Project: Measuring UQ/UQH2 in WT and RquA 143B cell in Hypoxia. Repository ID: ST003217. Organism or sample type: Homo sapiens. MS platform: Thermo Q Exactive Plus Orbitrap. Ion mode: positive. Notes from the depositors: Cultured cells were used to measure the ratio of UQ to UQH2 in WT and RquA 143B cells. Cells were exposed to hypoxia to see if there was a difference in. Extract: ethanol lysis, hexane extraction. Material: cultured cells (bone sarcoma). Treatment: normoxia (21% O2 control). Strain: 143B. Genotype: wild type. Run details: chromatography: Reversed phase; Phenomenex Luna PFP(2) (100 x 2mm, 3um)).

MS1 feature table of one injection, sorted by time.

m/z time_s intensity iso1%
823.609 44 7.9e4 -
878.055 44 5.3e4 -
953.039 44 4.6e4 -
757.909 44 4.3e4 -
677.919 44 1.9e5 -
905.541 44 1.7e5 -
745.908 44 1.6e5 -
813.892 44 1.4e5 -
991.927 44 1.4e5 -
931.530 44 1.1e5 -
983.358 44 8.0e4 -
617.978 44 6.8e4 -
747.889 44 6.4e4 -
856.939 44 6.1e4 -
826.370 44 5.4e4 -
779.399 44 5.3e4 -
983.864 44 4.4e4 -
666.954 44 4.3e4 -
628.859 44 1.9e5 -
908.833 44 1.6e5 -
881.883 44 1.4e5 -
832.822 44 1.0e5 -
860.840 44 9.8e4 -
765.836 44 9.5e4 47
826.859 44 8.0e4 -
885.049 44 7.5e4 -
915.370 44 7.1e4 -
621.930 44 6.7e4 -
902.826 44 5.9e4 -
958.538 44 4.5e4 -
971.630 44 4.5e4 -
772.853 44 1.9e5 -
969.804 44 1.7e5 -
935.809 44 1.4e5 -
907.327 44 1.3e5 -
928.838 44 1.2e5 -
973.516 44 1.1e5 -
946.540 44 1.1e5 -
949.358 44 8.4e4 152
811.923 44 8.0e4 -
805.347 44 7.8e4 -
951.855 44 6.8e4 -
847.387 44 6.7e4 -
954.757 44 6.4e4 -
859.608 44 5.9e4 -
915.886 44 5.8e4 -
936.316 44 5.7e4 -
947.515 44 5.4e4 -
825.885 44 5.3e4 -
792.869 44 5.2e4 -
962.337 44 4.3e4 -
833.824 44 1.2e5 -
860.616 44 1.1e5 -
799.823 44 1.1e5 -
894.841 44 1.1e5 -
912.684 44 9.7e4 95
970.794 44 8.8e4 -
941.825 44 8.6e4 -
878.693 44 6.2e4 -
970.547 44 5.3e4 -
845.201 44 5.0e4 -
720.961 44 4.8e4 -
928.343 44 4.4e4 -
962.837 45 1.1e5 -
697.847 45 7.9e4 -
881.376 45 7.6e4 -
968.823 45 7.3e4 -
934.185 45 4.4e4 -
848.789 45 1.9e5 -
916.781 45 1.6e5 -
901.812 45 1.6e5 43
941.327 45 1.5e5 -
864.563 45 1.4e5 -
867.818 45 1.4e5 -
600.885 45 1.3e5 -
838.573 45 1.3e5 -
984.769 45 1.2e5 -
764.833 45 1.2e5 -
894.848 45 1.1e5 -
839.343 45 1.1e5 -
947.182 45 1.1e5 -
829.807 45 9.5e4 -
761.821 45 9.4e4 -
731.836 45 9.3e4 -
842.595 45 8.5e4 -
996.828 45 7.0e4 -
629.861 45 6.8e4 -
981.675 45 6.8e4 -
737.361 45 6.8e4 65
930.486 45 6.8e4 -
782.808 45 6.7e4 -
731.582 45 5.7e4 -
963.338 45 5.3e4 -
800.836 45 5.2e4 -
689.919 45 5.0e4 -
833.814 45 1.4e5 -
975.325 45 1.2e5 -
873.335 45 1.1e5 -
911.535 45 7.4e4 -
879.196 45 7.0e4 -
714.819 45 5.0e4 -
991.905 45 9.1e4 -
919.040 45 7.7e4 -
758.869 45 6.8e4 -
898.549 45 6.3e4 -
771.353 45 5.9e4 -
957.336 45 4.5e4 -
979.820 45 4.4e4 -
912.056 45 4.3e4 -
696.846 45 1.5e5 -
880.820 45 1.2e5 -
948.810 45 1.1e5 -
981.176 45 9.7e4 -
941.834 45 5.9e4 -
977.801 45 5.0e4 -
834.839 45 4.7e4 -
953.540 45 4.6e4 -
876.842 45 4.5e4 -
932.537 45 1.2e5 -
884.551 45 1.1e5 -
961.511 45 1.1e5 -
900.824 45 9.2e4 -
906.537 45 8.1e4 -
744.849 45 7.5e4 -
868.824 45 6.5e4 -
968.797 45 6.0e4 -
676.864 45 5.1e4 57
974.504 45 4.9e4 -
713.823 45 4.7e4 -
982.791 45 1.7e5 -
812.629 45 1.4e5 -
812.823 45 9.2e4 -
608.880 45 5.4e4 -
875.813 45 4.3e4 -
943.802 46 5.8e4 73
947.534 46 4.8e4 -
910.806 46 5.0e4 -
846.805 46 1.8e5 13
726.526 46 1.1e5 -
965.810 46 8.7e4 -
893.533 46 2.0e5 -
920.542 46 1.8e5 -
914.800 46 1.8e5 19
762.833 46 1.6e5 -
856.810 46 1.3e5 -
888.794 46 1.1e5 -
991.765 46 9.4e4 -
772.640 46 7.6e4 63
784.068 46 6.0e4 -
849.805 46 5.8e4 -
917.791 46 5.2e4 -
844.616 46 5.0e4 -
855.794 46 1.4e5 -
924.789 46 1.1e5 -
988.515 46 9.8e4 -
992.789 46 8.0e4 -
667.945 46 6.6e4 -
821.626 46 5.8e4 -
962.520 46 5.5e4 -
874.550 46 5.5e4 -
735.932 46 5.3e4 -
948.509 46 5.3e4 -
700.507 46 5.1e4 44
704.530 46 5.7e4 -
855.806 46 1.6e5 -
924.803 46 1.3e5 -
872.787 46 1.1e5 -
856.573 46 5.5e4 -
844.781 47 1.9e5 -
980.768 47 1.4e5 -
642.818 47 1.4e5 -
710.815 47 1.3e5 -
728.790 47 1.2e5 -
858.582 47 1.1e5 -
802.573 47 9.0e4 -
932.762 47 8.3e4 -
723.490 47 5.0e4 -
796.781 47 8.9e4 -
820.789 47 8.0e4 -
903.664 47 6.7e4 -
947.519 47 5.9e4 -
956.768 47 1.0e5 -
946.538 47 1.0e5 -
930.765 47 9.5e4 -
864.771 47 7.9e4 -
939.753 47 7.2e4 -
660.803 47 1.4e5 -
791.552 47 1.2e5 -
804.798 47 1.2e5 -
928.748 47 1.0e5 -
862.779 47 8.6e4 -
871.775 47 7.9e4 -
996.729 47 7.3e4 -
906.559 47 6.5e4 -
900.572 47 6.4e4 -
623.942 47 4.4e4 -
854.539 47 4.3e4 -
656.797 47 1.7e5 12
860.761 47 1.1e5 -
888.774 47 9.0e4 -
